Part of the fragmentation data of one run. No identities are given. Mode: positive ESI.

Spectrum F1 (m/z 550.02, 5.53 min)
1) 115.97:873
2) 116.97:209
3) 123.96:195
4) 131.98:227
5) 133.97:1000
6) 134.98:164
7) 151.98:406
8) 375.50:144
9) 395.48:137
10) 433.95:190
11) 543.96:157
12) 545.95:156

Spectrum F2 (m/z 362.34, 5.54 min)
1) 70.07:46
2) 88.08:78
3) 102.09:69
4) 132.11:53
5) 163.08:40
6) 212.24:50
7) 256.27:942
8) 257.27:203
9) 300.29:326
10) 301.30:136
11) 344.32:66
12) 362.33:1000

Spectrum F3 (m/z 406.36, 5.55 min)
1) 123.96:41
2) 132.11:58
3) 146.12:87
4) 176.13:51
5) 212.24:60
6) 256.27:317
7) 257.27:46
8) 300.29:743
9) 301.30:97
10) 344.32:396
11) 345.32:72
12) 346.32:39
13) 388.34:34
14) 406.36:1000

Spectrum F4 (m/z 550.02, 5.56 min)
1) 95.01:184
2) 113.97:185
3) 114.97:106
4) 115.96:779
5) 121.96:170
6) 131.98:114
7) 133.97:1000
8) 141.97:171
9) 151.98:489
10) 184.96:122
11) 202.97:212
12) 204.96:117
13) 454.96:111

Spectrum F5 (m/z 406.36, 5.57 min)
1) 102.09:52
2) 256.27:1000
3) 257.27:155
4) 300.29:45
5) 388.35:106
6) 406.36:599

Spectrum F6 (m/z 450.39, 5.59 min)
1) 88.08:41
2) 256.27:904
3) 257.27:181
4) 300.29:323
5) 301.29:67
6) 388.35:87
7) 432.37:93
8) 433.38:39
9) 450.38:1000

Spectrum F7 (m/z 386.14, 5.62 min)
1) 106.07:41
2) 108.05:61
3) 125.06:58
4) 156.01:101
5) 202.10:46
6) 215.10:80
7) 229.11:1000
8) 230.12:527
9) 231.13:463
10) 232.13:54
11) 293.08:62
12) 305.13:79
13) 320.15:80
14) 386.13:590

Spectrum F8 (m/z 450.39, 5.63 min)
1) 212.24:43
2) 238.26:41
3) 256.27:1000
4) 257.27:99
5) 300.29:278
6) 301.29:55
7) 388.35:76
8) 432.37:100
9) 433.37:48
10) 450.38:931

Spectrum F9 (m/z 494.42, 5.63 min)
1) 102.10:35
2) 256.27:571
3) 257.27:129
4) 300.29:354
5) 301.30:36
6) 344.32:151
7) 345.33:57
8) 388.34:94
9) 432.37:83
10) 476.40:142
11) 477.40:58
12) 494.41:1000

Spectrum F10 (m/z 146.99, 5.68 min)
1) 62.94:701
2) 64.93:536
3) 121.97:1000
4) 123.97:909
5) 131.97:86
6) 133.96:117

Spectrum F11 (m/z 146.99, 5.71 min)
1) 62.94:728
2) 64.93:640
3) 121.97:1000
4) 122.97:61
5) 123.97:963
6) 131.97:123
7) 133.96:117

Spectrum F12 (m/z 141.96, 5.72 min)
1) 62.94:902
2) 98.90:42
3) 100.90:52
4) 121.97:1000
5) 131.96:113

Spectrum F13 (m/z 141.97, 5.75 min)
1) 62.94:867
2) 98.90:45
3) 100.90:63
4) 121.97:1000
5) 131.97:143

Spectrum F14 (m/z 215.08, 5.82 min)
1) 103.01:90
2) 121.02:106
3) 139.03:56
4) 149.94:41
5) 156.09:53
6) 184.12:1000
7) 185.12:112
8) 189.55:175
9) 196.12:50
10) 198.56:45
11) 203.56:109
12) 212.11:924
13) 213.12:146

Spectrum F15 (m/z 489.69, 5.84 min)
1) 268.10:262
2) 269.10:44
3) 314.09:210
4) 314.59:79
5) 319.10:111
6) 319.60:42
7) 328.10:450
8) 328.61:180
9) 329.11:44
10) 333.12:314
11) 333.62:136
12) 334.10:69
13) 342.12:1000
14) 342.62:449
15) 343.12:109
16) 388.11:72
17) 489.68:83

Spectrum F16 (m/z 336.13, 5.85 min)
1) 184.12:17
2) 185.12:7
3) 212.11:24
4) 213.11:13
5) 268.10:164
6) 269.10:96
7) 270.11:14
8) 286.11:14
9) 287.11:9
10) 298.08:13
11) 299.08:8
12) 308.09:65
13) 309.10:11
14) 314.09:7
15) 314.59:25
16) 315.09:10
17) 316.09:39
18) 317.09:26
19) 328.61:27
20) 329.11:10
21) 334.10:80
22) 336.12:1000

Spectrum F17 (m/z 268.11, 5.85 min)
1) 184.12:589
2) 185.12:83
3) 196.12:30
4) 212.11:502
5) 213.11:74
6) 268.10:1000

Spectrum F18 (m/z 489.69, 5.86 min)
1) 268.10:344
2) 269.10:61
3) 305.08:48
4) 314.09:261
5) 314.59:96
6) 316.09:49
7) 319.10:113
8) 319.60:47
9) 328.11:497
10) 328.61:212
11) 329.11:51
12) 333.12:298
13) 333.62:130
14) 334.10:89
15) 342.12:1000
16) 342.62:444
17) 343.12:111
18) 388.11:91
19) 489.68:75

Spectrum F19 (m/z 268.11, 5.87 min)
1) 156.09:29
2) 184.12:643
3) 185.12:90
4) 196.12:32
5) 212.11:538
6) 213.11:79
7) 240.10:27
8) 268.10:1000

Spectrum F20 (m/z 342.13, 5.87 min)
1) 184.12:68
2) 212.11:107
3) 268.10:1000
4) 269.10:154
5) 286.11:92
6) 314.09:49
7) 316.09:58
8) 328.10:55
9) 334.10:114
10) 342.12:51

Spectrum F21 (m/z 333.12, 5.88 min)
1) 184.12:59
2) 212.11:131
3) 268.10:1000
4) 269.10:156
5) 286.11:101
6) 298.08:95
7) 308.09:93
8) 314.09:141
9) 314.59:45
10) 316.09:257
11) 317.09:47
12) 328.11:153
13) 328.61:49

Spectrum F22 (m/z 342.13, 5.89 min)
1) 184.12:62
2) 212.11:108
3) 268.10:1000
4) 269.10:219
5) 286.11:89
6) 314.09:50
7) 316.09:99
8) 328.11:75
9) 334.10:130
10) 342.12:54

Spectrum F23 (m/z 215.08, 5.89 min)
1) 56.97:49
2) 85.00:53
3) 103.01:53
4) 115.06:41
5) 121.02:54
6) 131.94:45
7) 134.06:55
8) 139.03:51
9) 144.08:99
10) 156.08:67
11) 157.09:50
12) 162.10:962
13) 171.11:75
14) 172.12:168
15) 184.12:1000
16) 185.12:141
17) 188.07:54
18) 188.11:141
19) 189.12:132
20) 189.55:127
21) 190.09:450
22) 190.13:178
23) 198.56:42
24) 200.11:107
25) 203.57:47
26) 212.11:885
27) 213.11:195

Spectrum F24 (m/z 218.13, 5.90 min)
1) 103.01:28
2) 121.02:27
3) 134.06:39
4) 144.09:56
5) 147.07:42
6) 156.08:39
7) 157.09:26
8) 160.08:36
9) 162.10:572
10) 163.10:53
11) 171.11:29
12) 172.12:108
13) 184.12:245
14) 185.12:35
15) 188.07:38
16) 188.11:112
17) 189.12:127
18) 189.55:32
19) 190.09:350
20) 190.13:107
21) 191.09:28
22) 200.11:39
23) 212.11:234
24) 213.11:40
25) 216.11:41
26) 218.12:1000

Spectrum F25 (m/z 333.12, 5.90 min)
1) 184.12:76
2) 212.11:147
3) 268.10:1000
4) 269.10:166
5) 286.11:93
6) 298.08:85
7) 308.09:205
8) 314.09:142
9) 314.59:70
10) 316.09:247
11) 317.09:50
12) 328.11:149
13) 328.61:69

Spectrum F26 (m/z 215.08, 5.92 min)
1) 90.91:67
2) 103.01:129
3) 121.02:71
4) 129.07:65
5) 131.93:55
6) 144.09:82
7) 147.07:56
8) 149.94:51
9) 151.94:49
10) 157.09:54
11) 162.10:556
12) 170.10:46
13) 172.12:166
14) 184.08:62
15) 184.12:969
16) 185.12:101
17) 188.08:50
18) 188.11:136
19) 189.12:89
20) 189.55:192
21) 190.09:255
22) 190.12:121
23) 196.11:48
24) 198.56:46
25) 200.11:58
26) 203.57:89
27) 212.11:1000
28) 213.11:145

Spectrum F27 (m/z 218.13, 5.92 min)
1) 103.01:48
2) 121.02:51
3) 121.96:37
4) 123.96:25
5) 134.07:55
6) 139.03:45
7) 144.08:66
8) 147.07:35
9) 156.08:45
10) 157.09:25
11) 160.08:27
12) 162.10:606
13) 163.10:71
14) 170.10:29
15) 171.11:30
16) 172.12:141
17) 184.12:349
18) 185.12:56
19) 188.08:33
20) 188.11:100
21) 189.12:107
22) 189.55:60
23) 190.09:326
24) 190.13:164
25) 191.09:28
26) 200.11:60
27) 203.57:32
28) 212.07:25
29) 212.11:327
30) 213.11:65
31) 218.12:1000

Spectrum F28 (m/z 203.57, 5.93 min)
1) 101.95:127
2) 103.01:206
3) 117.93:141
4) 119.92:183
5) 184.12:1000
6) 185.12:195
7) 203.56:120

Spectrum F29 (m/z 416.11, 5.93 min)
1) 101.07:60
2) 268.10:1000
3) 269.10:195
4) 270.11:53
5) 286.11:99
6) 326.05:98
7) 334.10:163
8) 342.04:106
9) 370.08:128
10) 394.07:306
11) 396.07:98
12) 404.07:63
13) 416.10:71

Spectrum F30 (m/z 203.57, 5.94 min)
1) 100.90:172
2) 103.01:323
3) 116.98:194
4) 117.93:323
5) 121.02:176
6) 131.98:273
7) 167.03:172
8) 184.12:1000
9) 185.12:187
10) 189.55:215

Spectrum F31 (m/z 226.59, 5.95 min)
1) 84.97:116
2) 113.97:270
3) 121.96:121
4) 125.08:87
5) 131.98:168
6) 143.92:142
7) 182.10:111
8) 184.11:865
9) 185.12:84
10) 189.55:181
11) 212.11:1000

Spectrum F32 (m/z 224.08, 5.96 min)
1) 100.90:165
2) 101.95:139
3) 102.90:177
4) 113.97:407
5) 121.02:151
6) 131.98:190
7) 137.97:187
8) 139.93:165
9) 141.93:299
10) 143.92:155
11) 157.94:236
12) 161.94:148
13) 184.12:1000
14) 185.12:194
15) 212.11:574

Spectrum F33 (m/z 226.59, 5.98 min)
1) 113.97:193
2) 121.96:293
3) 131.98:359
4) 143.92:331
5) 184.11:484
6) 203.57:207
7) 212.11:1000

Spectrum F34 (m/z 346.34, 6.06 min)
1) 88.08:71
2) 102.10:87
3) 240.27:45
4) 284.30:997
5) 285.30:165
6) 328.33:74
7) 346.33:1000

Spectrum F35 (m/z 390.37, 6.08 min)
1) 88.08:97
2) 102.10:63
3) 149.03:58
4) 240.27:66
5) 284.30:1000
6) 285.30:275
7) 328.33:71
8) 372.35:103
9) 390.36:739

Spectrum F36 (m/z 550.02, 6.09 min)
1) 90.96:79
2) 95.01:105
3) 113.97:105
4) 115.96:421
5) 117.96:106
6) 121.96:372
7) 132.98:95
8) 133.97:1000
9) 141.97:90
10) 151.98:337
11) 166.94:80
12) 184.96:126
13) 299.26:79
14) 547.35:82

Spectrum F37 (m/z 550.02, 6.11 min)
1) 72.94:195
2) 95.01:138
3) 115.97:903
4) 121.96:553
5) 131.98:122
6) 133.97:1000
7) 139.97:179
8) 141.97:135
9) 151.98:284
10) 202.96:130
11) 453.95:212
12) 531.50:234
13) 540.52:136
14) 547.34:151

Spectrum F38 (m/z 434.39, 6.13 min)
1) 284.30:1000
2) 285.30:229
3) 328.32:46
4) 416.38:92
5) 434.39:687

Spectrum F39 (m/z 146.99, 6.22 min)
1) 62.94:699
2) 64.93:531
3) 121.97:1000
4) 123.97:867
5) 131.97:134
6) 133.97:92

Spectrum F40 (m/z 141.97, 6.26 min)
1) 62.94:858
2) 102.90:45
3) 121.97:1000
4) 131.97:122

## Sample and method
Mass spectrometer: impact
This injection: run type: pooled QC; method: LC-MS C18 positive ESI, maXis Impact
